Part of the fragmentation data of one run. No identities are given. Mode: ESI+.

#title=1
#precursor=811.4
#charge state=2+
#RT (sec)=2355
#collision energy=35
ProductMz	int
736.6	1000
680.2	528
737.5	193
1164.5	160
788.6	148
722.6	120
1165.6	113
787.8	92
666.5	91
1221.6	67
1065.4	64
665.8	63
793.3	57
1222.7	53
994.5	48
1066.6	44
1166.6	42
794.0	31

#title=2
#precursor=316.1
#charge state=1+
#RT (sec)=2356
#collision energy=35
ProductMz	int
260.9	1000
273.1	410
300.3	287
279.1	208
274.5	183
275.3	182
297.5	174
246.9	168
288.0	137
255.2	131
151.1	129
289.3	126
270.1	118
160.2	116
218.0	92
284.7	90
269.2	89
298.3	88
257.7	85
316.0	82
148.4	78
277.7	76

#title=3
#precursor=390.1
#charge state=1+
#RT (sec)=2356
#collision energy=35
ProductMz	int
308.1	1000
372.3	385
164.2	310
375.0	309
371.3	286
321.9	256
137.0	187
376.0	169
362.1	134
251.4	115
332.2	113
388.0	104
344.3	98
335.0	91
354.2	85
373.8	85
165.0	84
254.1	83
119.2	80
367.0	77
349.4	76
358.6	74

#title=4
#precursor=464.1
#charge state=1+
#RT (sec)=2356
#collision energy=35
ProductMz	int
209.1	1000
195.2	905
446.2	616
445.3	526
423.0	490
193.1	397
208.1	374
194.1	307
210.9	268
227.0	232
207.1	213
210.0	177
408.0	166
461.1	154
441.1	141
448.9	138
409.2	136
415.4	131
196.1	125
433.4	117
428.3	111
364.4	109

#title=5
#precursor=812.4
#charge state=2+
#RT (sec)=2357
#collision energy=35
ProductMz	int
737.4	1000
681.1	412
680.4	338
736.7	313
789.0	282
738.1	241
1166.6	176
667.0	129
794.2	125
1165.6	124
723.6	124
802.7	93
722.8	74
1066.6	65
666.2	64
1164.6	61
1223.6	60
1222.7	56
1067.5	52
1167.6	44
728.2	42
729.1	32

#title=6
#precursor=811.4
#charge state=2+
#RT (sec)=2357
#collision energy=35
ProductMz	int
736.6	1000
680.1	479
788.1	208
737.5	188
1164.5	136
666.0	126
722.7	110
1165.6	105
681.0	91
1065.5	71
1221.5	68
793.2	62
801.7	59
1222.6	51
728.2	46
789.2	39
793.9	35
1066.6	34
723.5	33
994.4	31

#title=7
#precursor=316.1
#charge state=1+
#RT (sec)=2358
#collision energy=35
ProductMz	int
261.0	1000
273.1	471
298.2	379
288.4	333
274.4	326
271.8	320
295.1	308
279.1	305
287.2	244
267.1	187
308.2	155
245.2	144
297.3	121
294.3	119
301.5	117
309.1	104
155.1	88
290.1	87
284.1	74
289.4	72
144.2	69
283.2	68

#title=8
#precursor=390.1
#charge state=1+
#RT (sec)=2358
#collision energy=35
ProductMz	int
307.8	1000
372.2	593
371.4	526
349.1	323
343.0	304
322.1	283
375.0	254
163.9	224
366.6	163
334.8	154
346.7	152
165.3	151
364.3	150
277.9	138
330.4	133
344.1	122
329.7	118
389.8	114
368.6	109
331.1	104
380.9	93
305.2	92

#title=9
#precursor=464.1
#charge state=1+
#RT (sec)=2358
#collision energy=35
ProductMz	int
209.2	1000
195.2	828
418.1	290
208.0	281
446.2	265
445.3	241
192.8	171
194.1	159
455.1	159
464.1	147
227.0	117
211.0	109
422.7	101
428.3	96
448.1	90
210.0	78
459.7	76
207.1	74
379.2	70
389.0	68
262.0	61
406.9	59

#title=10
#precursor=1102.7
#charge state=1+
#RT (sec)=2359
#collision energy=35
ProductMz	int
666.3	1000
665.3	725
1044.5	313
648.3	254
1084.8	238
647.4	170
486.3	145
1084.1	117
485.4	115
339.2	102
608.4	101
892.4	86
893.4	84
607.3	79
746.1	63
1043.7	59
971.7	54
989.5	52
487.3	40
891.4	36
835.3	33
875.4	33

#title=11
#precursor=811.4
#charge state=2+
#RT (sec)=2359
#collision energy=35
ProductMz	int
737.1	1000
736.3	792
680.5	504
679.8	447
722.7	259
1164.6	253
788.1	225
666.1	198
1165.5	159
801.8	113
793.2	104
1221.6	97
1065.5	95
794.2	93
789.1	89
1066.6	63
1222.7	59
727.8	59
723.6	58
994.4	55
1166.6	55
667.0	49

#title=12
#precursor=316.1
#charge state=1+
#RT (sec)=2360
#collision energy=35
ProductMz	int
261.0	1000
273.0	460
297.2	305
270.4	284
177.3	242
308.2	226
298.2	202
295.1	192
288.8	183
218.4	174
275.0	169
274.3	149
287.3	126
205.7	118
192.4	102
278.9	91
133.1	90
241.4	89
301.1	81
288.2	76
249.8	74
283.3	72

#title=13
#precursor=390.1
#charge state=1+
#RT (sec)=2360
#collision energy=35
ProductMz	int
307.9	1000
372.3	899
371.3	359
165.1	316
347.2	301
343.5	287
344.4	239
376.0	233
380.6	197
334.1	179
321.8	179
345.8	151
375.0	147
251.2	147
373.2	140
164.0	127
368.7	126
219.3	121
359.6	119
249.1	113
362.3	113
333.4	110

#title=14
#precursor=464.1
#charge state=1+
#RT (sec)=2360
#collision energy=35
ProductMz	int
195.1	1000
209.2	923
446.2	654
445.4	595
194.0	444
423.0	397
193.0	383
208.2	329
449.4	298
210.0	281
196.2	231
440.6	158
212.9	154
436.3	144
428.2	139
211.1	135
227.1	129
420.9	122
207.2	117
434.8	114
437.9	111
382.3	106

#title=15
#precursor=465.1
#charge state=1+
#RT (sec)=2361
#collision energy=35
ProductMz	int
423.9	1000
447.3	697
446.5	596
418.7	497
429.1	477
196.1	419
419.6	396
195.1	327
455.9	250
405.1	233
408.6	232
209.2	222
298.2	216
210.1	203
450.1	155
421.5	155
388.3	141
440.3	139
441.5	131
373.0	123
316.3	122
224.4	116

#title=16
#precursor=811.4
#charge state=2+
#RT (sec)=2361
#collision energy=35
ProductMz	int
737.0	1000
736.3	922
680.5	489
679.8	415
788.1	309
1164.6	260
666.0	204
793.2	158
1165.5	154
723.0	136
801.6	106
1065.5	97
1221.5	85
1222.6	79
1066.5	69
794.1	67
1166.6	66
722.4	66
727.9	66
994.5	52
789.1	49
738.0	47

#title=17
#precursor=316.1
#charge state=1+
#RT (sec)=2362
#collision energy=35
ProductMz	int
261.0	1000
273.0	633
301.2	431
297.3	294
279.0	217
274.2	213
270.3	171
249.3	156
269.5	155
175.1	147
300.3	145
298.2	129
288.2	128
237.0	102
251.0	97
294.0	93
134.3	85
151.6	82
271.9	75
257.3	71
222.0	69
177.2	69

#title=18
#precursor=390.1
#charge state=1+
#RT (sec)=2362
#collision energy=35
ProductMz	int
308.1	1000
371.4	610
372.2	511
307.1	380
164.1	290
362.3	269
349.2	251
332.8	239
376.1	235
382.6	234
326.2	226
366.5	215
346.5	212
375.4	204
214.6	185
297.8	179
322.0	171
369.2	170
347.5	159
284.5	144
370.1	143
280.3	141

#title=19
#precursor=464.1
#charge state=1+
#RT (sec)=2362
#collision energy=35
ProductMz	int
194.9	1000
209.1	666
446.3	422
208.2	375
445.4	329
440.7	254
192.7	219
193.5	196
423.0	175
211.1	169
418.1	168
195.9	123
210.1	117
351.3	117
341.9	114
427.5	96
457.1	94
281.2	93
455.8	90
379.2	83
432.4	83
431.5	81

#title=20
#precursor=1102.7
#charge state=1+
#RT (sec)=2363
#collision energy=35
ProductMz	int
666.4	1000
665.3	978
1084.6	441
647.3	377
1044.4	292
486.2	272
648.4	259
1083.7	230
485.3	225
607.3	136
608.3	129
892.4	99
971.6	88
339.2	79
891.4	73
834.5	65
893.4	59
391.3	56
989.4	54
536.3	50
504.3	49
487.2	49

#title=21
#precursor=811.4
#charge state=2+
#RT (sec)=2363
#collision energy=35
ProductMz	int
736.4	1000
737.0	894
680.1	802
788.1	357
1164.5	271
666.1	233
722.6	212
681.0	188
1165.6	158
793.6	126
1221.6	125
1065.5	120
727.8	93
1222.6	91
801.7	73
737.9	69
1066.5	65
994.4	64
789.1	63
792.8	58
1166.6	56
723.5	44

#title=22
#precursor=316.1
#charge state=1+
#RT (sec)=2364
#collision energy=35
ProductMz	int
261.1	1000
297.4	688
287.8	389
288.4	315
298.4	201
204.2	180
250.0	169
279.0	156
301.2	153
305.9	143
293.6	140
123.1	137
272.1	135
300.3	129
289.7	120
273.2	119
294.6	117
261.9	116
275.1	112
316.5	110
270.6	105
280.1	97

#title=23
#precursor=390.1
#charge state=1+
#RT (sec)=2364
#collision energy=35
ProductMz	int
307.9	1000
297.9	587
372.4	524
371.6	424
354.1	293
322.0	221
358.3	179
344.2	165
382.3	163
375.1	156
348.2	130
234.8	128
332.1	127
373.2	124
343.2	123
282.2	123
251.7	112
164.2	104
377.5	102
347.1	100
334.8	98
273.0	97

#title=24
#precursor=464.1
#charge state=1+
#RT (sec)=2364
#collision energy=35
ProductMz	int
195.0	1000
209.1	986
445.4	602
446.3	502
422.8	449
208.0	394
194.0	333
193.1	234
450.6	195
211.1	148
448.2	146
451.9	144
427.0	142
417.5	136
407.6	121
447.1	105
210.1	104
432.4	103
338.3	102
196.2	100
305.0	97
227.0	93

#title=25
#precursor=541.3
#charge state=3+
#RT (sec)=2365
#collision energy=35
ProductMz	int
736.6	1000
491.4	137
509.7	98
525.6	61
737.4	54
680.0	50

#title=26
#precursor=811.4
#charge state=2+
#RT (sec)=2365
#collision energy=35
ProductMz	int
737.0	1000
736.3	767
680.1	716
788.1	298
1164.6	267
666.0	214
722.6	190
1165.5	159
681.0	142
1065.5	128
793.1	102
794.1	92
1221.6	89
789.0	86
727.9	85
801.6	71
1066.5	69
994.6	63
1222.6	60
308.2	54
1166.5	54
667.1	53

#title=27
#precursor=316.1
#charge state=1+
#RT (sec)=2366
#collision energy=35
ProductMz	int
261.0	1000
297.2	654
298.3	542
300.0	341
288.2	253
307.9	222
279.0	219
307.1	218
252.1	192
241.9	178
239.8	157
272.5	153
275.1	150
264.7	133
292.4	131
151.1	128
259.3	126
306.4	122
301.6	118
314.4	115
200.3	109
250.2	106

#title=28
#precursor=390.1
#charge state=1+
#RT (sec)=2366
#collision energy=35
ProductMz	int
372.3	1000
308.0	806
374.9	380
353.1	255
164.2	229
344.3	175
376.1	167
371.2	159
335.1	128
311.4	126
347.2	123
360.4	100
320.1	98
348.0	98
206.0	89
389.9	86
178.2	85
349.5	82
346.2	79
368.2	76
248.4	76
361.3	73

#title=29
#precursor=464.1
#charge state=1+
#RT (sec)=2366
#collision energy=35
ProductMz	int
195.1	1000
209.0	709
446.2	641
423.1	498
194.1	443
208.0	311
193.0	260
211.1	219
418.0	212
207.1	205
445.3	183
196.2	172
303.2	159
414.4	146
409.1	144
210.0	126
178.9	113
227.3	111
435.8	104
347.2	104
371.9	89
428.3	88

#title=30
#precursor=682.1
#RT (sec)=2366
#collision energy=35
ProductMz	int
442.0	1000
427.0	384
664.0	227
516.0	193
411.0	32

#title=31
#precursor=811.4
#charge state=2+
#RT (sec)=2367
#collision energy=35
ProductMz	int
736.6	1000
680.1	539
737.5	215
1164.5	169
722.7	127
788.6	121
1165.5	111
787.9	104
793.1	104
666.5	88
1065.5	83
681.1	83
665.9	82
1221.6	70
1222.7	60
794.1	55
802.0	53
994.5	48
727.7	41
1066.5	41
1166.6	33
801.4	33

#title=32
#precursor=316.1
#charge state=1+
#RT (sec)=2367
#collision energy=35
ProductMz	int
261.0	1000
298.3	648
297.5	630
272.9	484
288.2	394
106.1	348
300.0	336
287.2	313
272.1	250
307.5	239
301.1	229
270.3	209
294.3	172
214.1	169
279.1	157
308.9	149
292.6	141
274.0	130
289.3	123
195.0	121
283.2	117
260.2	116

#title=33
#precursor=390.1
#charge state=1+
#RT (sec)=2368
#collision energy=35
ProductMz	int
308.0	1000
372.3	544
343.5	378
381.1	322
335.2	270
376.0	228
284.1	193
251.1	183
363.1	183
371.5	167
344.5	138
349.1	136
375.0	132
270.1	131
346.1	129
164.1	124
374.1	106
137.0	106
330.6	101
366.8	97
144.1	96
320.4	91

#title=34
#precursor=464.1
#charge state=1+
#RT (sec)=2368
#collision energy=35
ProductMz	int
209.1	1000
195.0	891
193.2	543
208.1	543
194.1	488
422.7	458
446.2	404
211.1	349
196.1	281
210.0	257
447.3	206
442.9	204
448.7	201
421.3	196
213.0	191
445.2	179
428.3	179
432.4	168
418.3	167
420.1	116
457.0	114
227.0	111

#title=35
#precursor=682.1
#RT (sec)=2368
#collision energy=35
ProductMz	int
441.9	1000
427.0	353
664.0	217
515.9	159

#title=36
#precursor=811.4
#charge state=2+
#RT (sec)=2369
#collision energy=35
ProductMz	int
737.0	1000
736.3	913
680.1	743
788.1	267
1164.6	239
666.1	195
722.6	193
681.0	193
1165.5	158
1065.4	145
1221.6	122
801.7	116
793.2	107
789.0	88
737.9	79
994.5	69
794.0	66
1222.6	63
723.5	62
1066.5	60
727.6	59
1166.5	53

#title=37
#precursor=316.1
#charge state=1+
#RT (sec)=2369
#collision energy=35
ProductMz	int
261.0	1000
304.2	225
280.1	211
274.4	206
308.1	195
297.0	168
273.1	159
106.2	142
316.1	140
307.2	137
255.1	136
298.6	135
297.9	131
250.0	127
300.4	121
287.9	120
279.0	116
177.3	113
287.3	107
270.2	81
230.3	77
303.0	73

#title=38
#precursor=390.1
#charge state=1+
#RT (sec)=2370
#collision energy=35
ProductMz	int
308.0	1000
376.1	319
372.3	317
344.3	209
371.3	205
137.3	146
164.2	143
325.1	132
367.2	120
283.4	100
335.0	95
279.2	87
322.1	86
195.1	75
298.4	71
343.3	70
388.0	66
363.9	64
165.1	63
218.6	63
315.3	63
353.4	61

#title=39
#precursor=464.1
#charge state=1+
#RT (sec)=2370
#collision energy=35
ProductMz	int
195.1	1000
209.1	959
446.0	833
445.3	702
193.9	612
193.0	558
422.9	442
208.5	420
449.0	388
210.1	384
421.8	369
337.2	353
441.4	347
418.1	345
440.6	318
428.0	271
444.2	255
435.3	229
227.1	229
405.1	221
457.5	210
372.0	196

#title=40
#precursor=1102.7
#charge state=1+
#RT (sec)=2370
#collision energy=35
ProductMz	int
666.3	1000
665.3	812
1084.8	327
648.4	318
647.3	234
1044.6	215
486.3	203
485.3	194
1084.1	185
971.4	133
608.4	109
607.4	96
892.4	96
487.3	86
893.3	82
1074.6	72
339.3	69
1043.8	64
989.5	48
891.5	45
633.3	43
504.2	40

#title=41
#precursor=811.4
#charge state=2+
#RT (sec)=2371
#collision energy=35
ProductMz	int
736.6	1000
680.1	479
737.5	207
788.1	207
1164.6	168
722.7	142
666.1	136
1165.5	108
681.0	86
793.2	74
727.9	68
1065.5	67
1221.6	62
801.7	59
1222.6	52
723.5	43
794.0	39
1066.5	39
789.1	37
994.3	32

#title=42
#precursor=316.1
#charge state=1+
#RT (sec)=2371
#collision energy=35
ProductMz	int
260.9	1000
273.1	614
307.9	541
288.0	435
297.7	434
272.2	256
300.4	243
313.5	228
269.0	212
176.9	201
224.2	201
270.1	197
267.2	186
244.3	181
222.1	152
198.3	147
289.1	135
274.4	125
96.3	105
250.4	103
161.3	99
148.0	88

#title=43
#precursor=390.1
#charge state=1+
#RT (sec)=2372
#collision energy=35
ProductMz	int
308.1	1000
372.2	794
321.9	485
298.2	354
371.3	305
374.8	272
344.1	269
348.8	223
375.8	203
293.2	166
297.3	156
330.5	151
333.9	143
388.1	142
346.1	133
347.6	133
164.2	131
383.0	125
335.2	122
328.7	121
357.7	112
364.0	103

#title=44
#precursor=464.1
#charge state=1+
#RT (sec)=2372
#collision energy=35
ProductMz	int
195.1	1000
445.6	1000
209.2	683
446.4	640
422.8	539
193.0	326
208.1	253
405.1	208
415.3	193
420.8	165
194.1	164
210.0	162
427.3	149
372.1	145
408.7	136
377.8	122
258.3	101
370.8	98
441.5	96
437.0	93
449.6	91
418.2	83

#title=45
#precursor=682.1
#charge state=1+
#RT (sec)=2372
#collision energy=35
ProductMz	int
442.0	1000
427.0	392
664.0	221
516.0	177

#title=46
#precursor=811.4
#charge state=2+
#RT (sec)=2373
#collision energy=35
ProductMz	int
736.6	1000
680.1	486
737.5	183
788.1	177
1164.5	165
722.6	143
1165.5	109
681.0	96
665.8	76
666.5	74
1221.6	73
793.2	70
1065.5	68
801.7	65
789.0	63
1222.6	55
727.8	53
1066.4	46
994.4	45
793.9	39
308.2	32

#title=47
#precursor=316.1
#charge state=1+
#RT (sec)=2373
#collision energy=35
ProductMz	int
261.0	1000
273.0	677
297.6	432
288.4	358
279.2	353
275.0	331
286.0	219
287.7	196
133.1	125
250.2	122
295.8	121
271.7	114
190.2	113
177.1	112
175.1	96
219.3	95
274.3	94
148.2	92
203.1	87
243.2	85
150.9	81
223.3	68

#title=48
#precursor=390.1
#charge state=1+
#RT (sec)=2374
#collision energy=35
ProductMz	int
308.1	1000
372.3	686
371.2	399
322.1	306
380.5	290
362.5	240
165.1	198
375.0	198
363.5	176
206.5	158
361.0	156
342.4	154
343.2	132
376.0	130
330.7	127
335.0	111
367.1	99
164.1	92
333.2	90
334.2	84
358.3	84
231.9	80

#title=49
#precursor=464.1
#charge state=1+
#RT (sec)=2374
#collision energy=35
ProductMz	int
209.2	1000
195.1	980
194.1	489
210.2	393
446.2	367
208.1	355
193.0	350
423.1	319
445.5	220
207.2	216
211.0	192
226.9	164
427.4	151
213.0	125
435.0	118
371.9	115
196.1	102
456.8	97
382.1	89
411.1	87
449.1	87
428.2	87

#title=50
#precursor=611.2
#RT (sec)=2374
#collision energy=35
ProductMz	int
398.2	1000
449.2	994
397.2	424
448.2	387
578.3	319
450.2	167
195.1	139
399.2	138
366.2	126
369.3	109
437.1	105
579.3	81
196.0	79
436.2	67
236.2	64
368.2	62
365.2	62
592.5	49
237.1	42
593.3	34
174.2	34

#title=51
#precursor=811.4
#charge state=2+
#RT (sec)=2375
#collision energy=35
ProductMz	int
737.0	1000
736.3	944
680.1	810
788.2	280
1164.5	232
722.7	227
666.1	199
1165.6	180
801.8	143
1065.6	110
681.1	110
793.2	97
1221.5	97
794.1	96
1066.5	82
727.6	77
789.1	75
1222.5	74
723.6	70
994.4	64
737.9	62
456.3	46

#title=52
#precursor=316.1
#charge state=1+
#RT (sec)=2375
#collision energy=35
ProductMz	int
261.1	1000
273.1	707
297.3	642
288.3	591
300.3	402
301.2	354
298.1	349
272.2	259
274.4	240
246.4	228
307.2	210
133.3	165
199.1	163
159.2	153
290.9	132
204.3	130
252.9	115
202.9	114
279.2	111
173.2	111
226.9	109
129.4	109

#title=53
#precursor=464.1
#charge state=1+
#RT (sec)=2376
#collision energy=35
ProductMz	int
195.1	1000
209.1	758
445.4	635
193.1	575
446.2	559
208.1	507
211.0	378
207.4	302
422.8	284
418.0	195
436.8	191
192.1	189
447.8	186
297.2	185
194.2	160
432.9	159
420.1	155
196.0	142
409.2	130
227.2	126
335.4	123
370.0	122

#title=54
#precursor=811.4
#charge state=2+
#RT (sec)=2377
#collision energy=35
ProductMz	int
736.6	1000
680.1	464
737.5	181
1164.5	156
666.0	117
722.7	115
788.7	113
787.8	96
681.0	93
1165.6	90
1065.5	76
793.3	70
801.7	69
1221.6	64
1222.5	42
1066.5	41
727.7	41
1166.7	35
666.9	35
794.1	31

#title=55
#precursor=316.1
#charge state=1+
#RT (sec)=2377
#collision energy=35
ProductMz	int
260.9	1000
279.1	723
297.7	717
273.2	500
272.2	262
301.4	259
287.9	252
274.1	191
306.8	178
294.2	167
265.0	162
269.4	161
275.0	149
298.6	137
270.3	132
203.4	130
309.2	111
216.5	107
295.5	106
231.0	99
133.2	99
257.3	98

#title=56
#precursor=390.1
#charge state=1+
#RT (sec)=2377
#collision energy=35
ProductMz	int
298.2	1000
308.0	690
372.4	591
344.3	466
371.4	386
322.0	314
342.4	217
282.1	192
297.3	175
382.8	174
310.6	145
349.2	138
343.3	131
353.1	127
348.4	110
381.8	100
369.1	99
354.2	97
223.3	91
287.2	86
390.0	80
284.2	77

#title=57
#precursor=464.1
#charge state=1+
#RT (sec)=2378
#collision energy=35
ProductMz	int
195.1	1000
209.0	757
446.3	615
193.1	491
445.5	376
211.0	278
422.9	269
194.1	253
208.1	243
428.2	160
227.1	152
372.1	149
418.1	149
383.7	139
455.4	133
212.2	132
409.0	132
444.0	131
448.0	131
213.1	99
404.2	97
207.3	94

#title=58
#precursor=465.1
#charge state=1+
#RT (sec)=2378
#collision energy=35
ProductMz	int
423.9	1000
447.2	924
446.4	562
436.8	322
429.0	300
195.2	249
450.0	243
373.1	230
196.2	225
448.7	220
194.1	208
419.2	198
404.8	172
372.2	134
209.2	127
323.3	123
422.0	115
441.5	113
193.1	108
208.0	106
456.3	99
297.9	95

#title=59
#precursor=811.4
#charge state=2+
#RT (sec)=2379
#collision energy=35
ProductMz	int
736.6	1000
680.1	476
737.5	206
1164.6	151
666.0	125
787.9	118
788.6	115
681.1	110
1165.6	110
722.6	105
793.4	91
1065.6	65
1221.6	55
1066.6	43
994.5	40
727.8	40
801.6	39
1222.6	36
667.0	32
728.4	30

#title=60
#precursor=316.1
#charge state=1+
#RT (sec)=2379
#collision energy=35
ProductMz	int
261.0	1000
273.0	496
288.2	363
279.2	287
250.1	267
259.9	202
300.5	191
256.6	180
295.4	168
297.3	160
283.1	148
298.2	145
301.3	134
274.0	127
272.0	126
285.9	121
294.0	121
274.8	101
133.0	89
287.0	88
299.0	83
289.8	73

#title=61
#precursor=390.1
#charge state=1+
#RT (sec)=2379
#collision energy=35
ProductMz	int
307.9	1000
372.2	724
298.4	478
375.1	401
371.3	315
344.2	305
342.4	256
321.8	240
376.0	169
347.1	157
347.9	151
348.9	109
354.2	107
310.4	103
343.4	102
272.2	97
302.6	91
179.1	89
346.1	87
164.3	85
358.5	80
266.1	79

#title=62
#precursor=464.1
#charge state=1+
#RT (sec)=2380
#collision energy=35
ProductMz	int
446.2	1000
209.1	852
195.1	666
193.0	485
208.1	280
194.2	252
445.5	244
440.7	209
422.8	204
298.0	136
371.8	136
417.8	120
420.2	97
212.1	91
409.2	89
408.1	86
297.3	84
370.6	84
412.0	83
207.1	81
210.1	79
454.9	79

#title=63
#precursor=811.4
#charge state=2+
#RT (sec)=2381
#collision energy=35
ProductMz	int
736.6	1000
680.1	472
737.5	221
1164.6	180
788.1	171
722.6	128
666.1	116
1165.6	97
681.0	96
793.2	75
1065.5	71
794.2	62
801.8	59
1221.6	55
789.1	47
1066.4	46
994.4	46
728.0	40
1222.6	39
1166.6	31

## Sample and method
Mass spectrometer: LTQ-FT (Thermo Fisher Scientific)
Run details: blank injection
Study: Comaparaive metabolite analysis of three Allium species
